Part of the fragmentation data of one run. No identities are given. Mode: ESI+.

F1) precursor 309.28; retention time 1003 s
strong (>30%): 251.2793 291.2835
medium (5-30%): 109.1063 123.1402 137.1732 149.1281 151.1311 165.1461 233.2788 253.1402 263.3140 267.3221 273.3010 277.3102 292.3293
weak (<5%): 189.2046 225.2312 249.3128

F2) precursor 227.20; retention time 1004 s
strong (>30%): 165.1754 169.0874 191.1810 209.1275
medium (5-30%): 121.0764 125.1337 133.1236 139.1770 151.1416 163.2022 167.1502 171.1638 181.1124 210.2392
weak (<5%): 123.1420 135.1718 157.1468 183.1444

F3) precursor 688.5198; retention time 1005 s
strong (>30%): 133.0861
medium (5-30%): 117.0911 131.0704 177.1124
weak (<5%): 97.1010 111.1168 175.0970 221.1387 257.2490

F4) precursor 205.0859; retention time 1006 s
strong (>30%): 135.0732 149.0431
medium (5-30%): 121.1463 123.1056 163.1824 187.0911
weak (<5%): 107.1018 137.1466 147.1284 161.1981 177.1670

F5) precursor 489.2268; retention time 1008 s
strong (>30%): 105.0392 229.0799 293.1092 369.1991 383.2041 471.4081
medium (5-30%): 119.0409 157.1358 203.1761 207.1063 209.1586 233.1249 247.1025 263.1283 265.1611 377.2741 433.2974 472.4684

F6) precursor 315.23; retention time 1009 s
strong (>30%): 117.0610 149.1321 259.1563 297.2108 298.2484
medium (5-30%): 133.0905 165.0757 191.2165 193.1169 203.0970 209.1850 217.2220 231.1411 241.1080 245.1457 255.2978 257.1920 286.7562

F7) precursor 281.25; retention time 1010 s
strong (>30%): 245.2429 263.2228
medium (5-30%): 109.1120 111.1411 123.1024 149.1346 151.2001 165.1591 179.1725 193.1259 205.1676 206.1796 207.0943 223.2229 225.2491 235.2278 239.2352 264.2816

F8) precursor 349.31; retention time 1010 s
strong (>30%): 109.1013 349.3089
medium (5-30%): 95.0854 97.0647 97.1010 111.1169 121.1013 123.0806 123.1170 125.0963 137.1328 149.0598 149.1328 151.1484 163.1486 165.1639 191.1800 331.3017

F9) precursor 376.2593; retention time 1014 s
strong (>30%): 376.2600
medium (5-30%): 293.1654 302.2009 358.2676 359.2574
weak (<5%): 113.1367 123.1190 136.1595 149.1259 233.2233 240.2226 292.1854 316.2989 318.2893 320.3342 341.2955 348.3445 357.3095

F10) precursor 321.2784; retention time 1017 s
strong (>30%): 303.2530
medium (5-30%): 109.1329 123.1056 137.1575 149.0927 151.1295 165.1452 181.1403 195.1459 209.1371 219.1022 223.2761 237.1897 251.1676 263.2293 265.1435 275.2623 285.2566

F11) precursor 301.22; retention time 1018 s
strong (>30%): 217.1162 245.1443 283.2477
medium (5-30%): 140.1819 149.0159 179.2187 189.1019 201.1995 203.2310 227.2318 231.0616 240.2552 243.1984 245.7770 259.2801 264.0310 273.3364 282.2948

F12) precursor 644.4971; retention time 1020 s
strong (>30%): 133.0862
medium (5-30%): 117.0911 177.1125 257.2482
weak (<5%): 97.1011 111.1168 131.0705

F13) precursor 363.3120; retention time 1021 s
strong (>30%): 195.1258
medium (5-30%): 89.0869 133.0705 151.1309 177.1207 257.2598 301.3657 307.1655 319.3412 345.3122
weak (<5%): 305.3069 327.3535

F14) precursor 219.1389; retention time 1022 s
strong (>30%): 135.1295 149.1718 163.1517 201.1427
medium (5-30%): 119.1111 121.1588 131.1250 141.0437 145.1204 151.1123 159.0691 161.0840 175.2169 177.1672 191.2020
weak (<5%): 97.1095 111.1256 147.1892

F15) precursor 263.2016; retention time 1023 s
strong (>30%): 263.2010
medium (5-30%): 95.0855 109.1013 123.1170 135.0808 147.0807 149.0964 151.0757 161.0965 165.0914 175.1121 179.1071 189.1279 245.1909 245.2269
weak (<5%): 107.0492 133.0651 149.0601

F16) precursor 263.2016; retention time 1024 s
strong (>30%): 175.1485 245.2049
medium (5-30%): 123.0918 135.1256 137.1125 149.0904 151.1794 161.1593 163.2029 165.1183 177.1925 179.1477 189.1389 193.1340 205.1829 207.2501
weak (<5%): 221.1503 235.2785

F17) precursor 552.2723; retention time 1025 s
strong (>30%): 509.2163
medium (5-30%): 163.9834 411.2545 489.3962 506.2533 534.4023 535.3200
weak (<5%): 423.2497 507.4106 510.3336 543.6381

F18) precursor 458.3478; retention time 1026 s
strong (>30%): 103.0390 121.0650 133.0862 165.0913 209.1177 247.2062 291.2324 315.1807
medium (5-30%): 147.0807 177.1127 227.1286 271.1547 277.2166 441.3232
weak (<5%): 149.0961 233.1911

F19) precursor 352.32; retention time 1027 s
strong (>30%): 335.2952
medium (5-30%): 95.0854 97.1011 109.1012 121.1012 123.1170 135.1169 137.1327 141.1278 142.1594 151.1482 161.1326 299.2735 307.3005 317.2846 352.3235
weak (<5%): 149.1329 195.1745

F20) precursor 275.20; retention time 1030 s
strong (>30%): 275.2005
medium (5-30%): 135.0807 149.0600 191.1070 201.1279 205.1228 219.1384 257.1907
weak (<5%): 111.1169 149.0967 153.1275 163.1120 173.0963 177.0914 187.1120 189.1277 191.1796 215.1434

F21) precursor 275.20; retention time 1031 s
strong (>30%): 191.1572 205.1566 219.1216 257.1990
medium (5-30%): 107.1450 135.0330 149.0249 151.1588 153.1658 163.1634 177.1451 201.1128 203.2245 217.2446 231.2255 233.2325 247.2606 258.1319

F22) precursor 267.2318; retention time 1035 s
strong (>30%): 137.1328 183.1383 249.2218 267.2323
medium (5-30%): 95.0854 97.1012 109.1013 111.1169 113.0598 123.1170 137.0964 141.0913 151.1485 165.1277 165.1641 179.1433 221.2270 231.2112

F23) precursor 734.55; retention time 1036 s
strong (>30%): 133.0861
medium (5-30%): 90.0630 117.0909 131.0703 134.0894 135.0904 175.0965 177.1123 178.1156 184.0737 221.1392 233.1906 277.2166
weak (<5%): 111.1166 118.0944 179.1174 257.2483 258.2525

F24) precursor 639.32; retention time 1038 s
strong (>30%): 583.3318 611.4203
medium (5-30%): 369.2129 582.3652 621.4302
weak (<5%): 433.1726 501.4463 527.4125 622.5071

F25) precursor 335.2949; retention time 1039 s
strong (>30%): 301.3336 319.3267
medium (5-30%): 318.3652
weak (<5%): 170.1752 184.2161 198.1898 210.1725 212.2202 224.2801 226.1893 240.2383 252.2169 266.3326

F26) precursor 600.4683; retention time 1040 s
strong (>30%): 133.0861
medium (5-30%): 117.0910 177.1124 184.0736
weak (<5%): 97.1011 111.1168 131.0706 169.1956 221.1388 257.2483

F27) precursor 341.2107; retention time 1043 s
strong (>30%): 219.1129 323.1931
medium (5-30%): 135.0580 151.0452 163.0844 201.1227 285.1459 298.3369
weak (<5%): 138.1245 149.1849 185.1346 191.2253 211.1777 212.1422 281.3178 299.2484 313.3903 324.2634

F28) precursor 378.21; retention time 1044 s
strong (>30%): 360.3895 361.3274
medium (5-30%): 115.1579 141.1502 196.1578 238.2929 248.2213 266.2037 292.2232 294.2724 304.3681 320.3615 322.3503 333.3194 336.4178 342.4050 343.3687 348.3058

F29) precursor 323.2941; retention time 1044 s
strong (>30%): 95.0854 109.1012 123.1170
medium (5-30%): 97.1010 107.0855 111.1168 121.1014 123.0807 132.0445 135.0807 135.1171 137.0965 137.1328 149.0963 149.1328 151.1484 163.1485 252.0898

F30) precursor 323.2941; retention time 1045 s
strong (>30%): 305.2639
medium (5-30%): 109.1087 123.1124 179.1953 191.1758 263.1890 265.2742 267.1924 277.2386 287.2711
weak (<5%): 137.1634 149.1192 151.1402 177.1802 181.1926 201.1279 221.1539 249.2164

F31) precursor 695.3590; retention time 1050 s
strong (>30%): 677.7153 678.5204 686.6659
medium (5-30%): 227.0694 283.3521 309.2998 310.3634 475.4247 526.8540 583.5133 608.5582 635.4603 637.5251 639.3410 659.5342 664.5940 675.4154 676.7450

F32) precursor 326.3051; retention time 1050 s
strong (>30%): 298.3109 326.3058
medium (5-30%): 284.2953

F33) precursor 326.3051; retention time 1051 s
strong (>30%): 183.1058 298.3426 308.2761
medium (5-30%): 284.3433 291.2639 309.2835 326.3027
weak (<5%): 228.1525 270.2130

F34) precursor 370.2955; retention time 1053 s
strong (>30%): 227.1219 352.2955 353.2341
medium (5-30%): 310.2729
weak (<5%): 227.7727 314.2771

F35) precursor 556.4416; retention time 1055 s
strong (>30%): 133.0861 177.1124
medium (5-30%): 117.0911 257.2482 415.2845
weak (<5%): 97.1011 111.1168 169.1953 221.1385 371.2279

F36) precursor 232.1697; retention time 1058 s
strong (>30%): 135.0970 204.2108 215.0745
medium (5-30%): 110.1265 130.0534 136.1403 149.0880 160.0956 161.0657 161.9716 186.0008 187.0929 190.1163 191.0471 197.1204 205.2214 215.8640
weak (<5%): 202.1130

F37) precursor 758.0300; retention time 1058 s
strong (>30%): 281.2483 282.2514 340.0050
medium (5-30%): 133.0861 184.0735 255.2327 281.0491 646.4554
weak (<5%): 123.1604 125.0243 335.8540 345.7744 401.7907 458.9985

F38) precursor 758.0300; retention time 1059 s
strong (>30%): 281.2405 339.9800 646.7191 740.6477
medium (5-30%): 184.0954 255.3014 282.2804 355.2103 503.2456 603.4944 645.0900 646.0522 674.3354 713.5806 721.8902 722.5803 739.7580 741.6796

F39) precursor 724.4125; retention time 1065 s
strong (>30%): 638.3876 661.4756 666.5599 688.7454 689.5292 706.7313 707.5743
medium (5-30%): 171.1436 559.3464 626.7374 633.0089 637.3410 650.2463 660.5129 680.4347 694.3668 715.7431 716.4639

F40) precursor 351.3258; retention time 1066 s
strong (>30%): 333.3546
medium (5-30%): 109.0873 123.1161 151.1197 191.2137 193.2179 295.2059 315.3195 334.3773
weak (<5%): 149.1438 177.2261 227.2271 229.2282 305.3683

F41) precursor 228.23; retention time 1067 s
strong (>30%): 175.2276 193.1137 211.1686
medium (5-30%): 165.1385 192.2427 210.2209
weak (<5%): 129.1274 151.1729

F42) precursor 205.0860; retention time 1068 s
strong (>30%): 149.0791
medium (5-30%): 109.1463 121.1347 163.1392 177.0771 187.2335
weak (<5%): 147.1666

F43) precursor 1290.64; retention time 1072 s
strong (>30%): 418.4913 654.6060 682.4102 777.5889 809.2575 839.5781 933.4868 972.7508 979.2330 1077.8807 1089.7844 1162.5312 1200.7108 1227.6327 1247.7278 1253.9458
medium (5-30%): 627.4276 1132.7722

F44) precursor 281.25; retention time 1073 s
strong (>30%): 235.2492 263.2659
medium (5-30%): 109.1437 111.1280 123.1483 137.1465 151.1443 165.1809 169.0960 179.2021 183.1455 197.1873 205.2238 207.1635 211.1979 225.1874 245.2573 264.2153

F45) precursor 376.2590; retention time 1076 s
strong (>30%): 293.2092 302.2515 348.4300 358.3473 359.2817
medium (5-30%): 113.0604 149.0949 205.2523 209.2376 235.2892 236.2641 247.2657 274.2021 292.1891 316.2669 320.3694 341.2466 357.3577

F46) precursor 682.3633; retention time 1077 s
strong (>30%): 255.2324 525.1812 581.2432
medium (5-30%): 337.0245 393.0867 637.3067
weak (<5%): 469.1199

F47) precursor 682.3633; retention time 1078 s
strong (>30%): 637.3676 665.4681
medium (5-30%): 255.2243
weak (<5%): 673.8032

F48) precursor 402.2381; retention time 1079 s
strong (>30%): 318.2579 342.2681 383.3452 384.2951 385.2463
medium (5-30%): 123.1665 201.1429 217.1700 261.1151 319.2498 328.2762 339.2463 343.3667 344.2774 345.3488 346.3451 357.2375 367.4123

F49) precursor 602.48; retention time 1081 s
strong (>30%): 133.0861 134.0894 177.1122
medium (5-30%): 90.0625 91.0639 117.0910 135.0903 140.1429 178.1157 257.2487 258.2512 490.3754 541.4479 585.4472
weak (<5%): 97.1010 111.1171 169.1940 259.2542

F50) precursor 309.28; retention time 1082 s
strong (>30%): 109.1011 309.2786
medium (5-30%): 95.0854 97.1011 111.1168 121.1010 123.1169 135.1170 137.1328 149.1327 151.1483 163.1486 165.1641 251.2374 267.2684 273.2581 291.2686
weak (<5%): 127.1121

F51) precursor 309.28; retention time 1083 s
strong (>30%): 251.2303 291.2560
medium (5-30%): 109.0891 123.1014 137.1585 149.1812 151.1257 165.1547 167.1151 177.2196 253.1482 267.2504 273.2276 277.2526
weak (<5%): 179.2138 207.1469 233.2956 249.2955

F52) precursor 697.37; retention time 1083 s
strong (>30%): 133.0862 355.2234 611.3262 639.3239 697.3798
medium (5-30%): 105.1384 121.0263 124.0798 171.9378 177.1127 184.0728 255.2315 340.0052 369.1842 591.2742 596.6814 610.5259 674.0884

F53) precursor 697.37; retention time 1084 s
strong (>30%): 591.0663 639.4067
medium (5-30%): 355.2692 565.5142 637.4177 638.5477 669.5944 679.6702 680.5590
weak (<5%): 569.0868 573.5181 582.9619 610.7335 661.5162 678.8008

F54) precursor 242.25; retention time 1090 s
strong (>30%): 189.2284 206.2527 207.2009 224.2249 225.2789
medium (5-30%): 130.1162 137.1322 155.2010 157.1966 169.1712 171.1090 183.1741 186.1733 197.1273 214.0927
weak (<5%): 133.1485 191.1033 208.2599

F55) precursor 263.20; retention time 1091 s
strong (>30%): 263.2009
medium (5-30%): 123.1170 135.0808 149.0963 151.0757 165.0913 175.1120 179.1070 245.2269
weak (<5%): 95.0854 97.1011 109.1012 147.0806 161.0965 163.1120 189.1278 193.1229 245.1905

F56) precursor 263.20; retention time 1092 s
strong (>30%): 175.1314 245.2088
medium (5-30%): 97.1044 109.0571 123.1048 135.1003 149.0831 151.1180 161.1184 163.2058 165.1979 177.1566 179.1156 193.1477 205.2138 207.1831
weak (<5%): 95.1176 191.1978

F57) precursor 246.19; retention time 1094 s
strong (>30%): 190.1661 229.1540
medium (5-30%): 119.1225 123.1656 124.1455 124.8977 134.1302 134.9019 136.1416 148.1385 149.0840 150.1521 176.1437 178.2204 211.1511 217.0942 223.2594
weak (<5%): 169.1967

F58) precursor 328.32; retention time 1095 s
strong (>30%): 310.3732
medium (5-30%): 267.2983 299.3635 311.3091
weak (<5%): 272.2922 292.2013

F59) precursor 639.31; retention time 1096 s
strong (>30%): 527.1874 583.2501
medium (5-30%): 369.1827 394.0897 395.0922 526.1842 582.2467 611.3268 639.3164
weak (<5%): 181.0260 337.0243 338.0270 393.0865 433.1537

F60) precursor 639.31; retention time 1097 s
strong (>30%): 583.3163
medium (5-30%): 582.5241 611.4252
weak (<5%): 527.3282 581.6889

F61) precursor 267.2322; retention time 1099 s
strong (>30%): 95.0854 109.1012 113.0598 123.1170 137.1327 151.1485 165.1277 179.1434 183.1382 249.2216 267.2322
medium (5-30%): 97.1010 121.1013 123.0805 137.0963 141.0912 165.1644 193.1592

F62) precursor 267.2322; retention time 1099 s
strong (>30%): 249.2565
medium (5-30%): 109.1161 123.1502 137.1477 165.1652 169.1304 179.1702 183.1953 197.1723 211.1866 221.2521 231.2542
weak (<5%): 95.1326 141.1392 155.0692 191.2214

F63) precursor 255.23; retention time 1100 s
strong (>30%): 195.1313 237.1962
medium (5-30%): 157.1375 171.1534 185.1650 199.1349 219.2204
weak (<5%): 125.0633 143.1891 153.1676 163.2073 167.1481 220.2023

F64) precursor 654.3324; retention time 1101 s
strong (>30%): 581.2441
medium (5-30%): 393.0889 525.1808 598.2447 619.7375 637.3089
weak (<5%): 92.0691 98.0524 201.2003 224.8051 273.2019 390.0829 390.4373 441.4195 455.0172 482.1633

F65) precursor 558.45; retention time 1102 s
strong (>30%): 133.0861 134.0895 417.2992
medium (5-30%): 90.0627 117.0909 135.0906 177.1121 178.1157 179.1171 201.1119 257.2483 258.2508 283.2633 372.2337 373.2339 541.4202
weak (<5%): 91.0633 111.1173

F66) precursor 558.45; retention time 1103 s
strong (>30%): 541.4653
medium (5-30%): 417.3806 540.4929

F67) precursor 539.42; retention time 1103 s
strong (>30%): 133.0862
medium (5-30%): 117.0911 177.1124 281.2480
weak (<5%): 97.1009 111.1169 131.0706 255.2329 256.2362 257.2478

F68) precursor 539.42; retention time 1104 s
strong (>30%): 133.0668 177.1156 257.2521 301.2518 371.2138 451.3616 495.4057 530.8756
medium (5-30%): 221.1040 265.1663 283.1569 309.2349 327.2159 353.2950 479.4635 521.4426 522.4355 531.4826

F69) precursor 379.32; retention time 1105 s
strong (>30%): 361.3105 379.3191
medium (5-30%): 95.0854 109.1012 121.1014 123.1170 135.1170 137.1327 149.1327 151.1485 163.1483 179.1430 191.1801 233.2269 251.2376 257.1543 343.2246 343.3003

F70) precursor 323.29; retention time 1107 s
strong (>30%): 305.2493
medium (5-30%): 109.1149 123.0962 151.1764 165.1508 221.2331 249.1968 265.2261 267.2020 287.2422
weak (<5%): 97.1190 137.0908 179.2131 191.2450 211.1923 239.1766 263.1861 277.2935

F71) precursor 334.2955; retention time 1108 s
strong (>30%): 317.3158
medium (5-30%): 95.0874 109.0904 123.1249 137.1469 151.1540 179.2099 193.2162 195.1569 207.2444 233.2603 235.2367 251.1931 279.3129 289.3259 299.3040 318.3449
weak (<5%): 209.2193

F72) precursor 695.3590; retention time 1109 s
strong (>30%): 678.3000 686.6304
medium (5-30%): 171.1096 184.1059 227.2134 283.2880 309.2610 503.4563 588.8248 593.4849 633.4548 637.4595 639.1374 643.2645 652.4532 660.5546 663.5873 677.4383

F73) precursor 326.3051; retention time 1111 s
strong (>30%): 298.3111 326.3055
medium (5-30%): 284.2956

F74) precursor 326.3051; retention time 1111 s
strong (>30%): 298.3215
medium (5-30%): 183.1219 284.3145 291.2279 308.3093 309.2703
weak (<5%): 270.2171

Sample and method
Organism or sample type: Homo sapiens
Mass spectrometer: LTQ Orbitrap Velos
Study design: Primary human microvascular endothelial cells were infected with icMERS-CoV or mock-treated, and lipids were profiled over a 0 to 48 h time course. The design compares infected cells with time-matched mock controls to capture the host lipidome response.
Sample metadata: material: primary human microvascular endothelial cells; extract: MPLEx chloroform phase (lipids); time: 36 h; method: lipidomics, positive mode, HSS T3 column, LTQ Orbitrap Velos; treatment: mock infection
Title: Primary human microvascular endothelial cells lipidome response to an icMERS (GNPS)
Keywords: omics, lipidomics, MERS-CoV
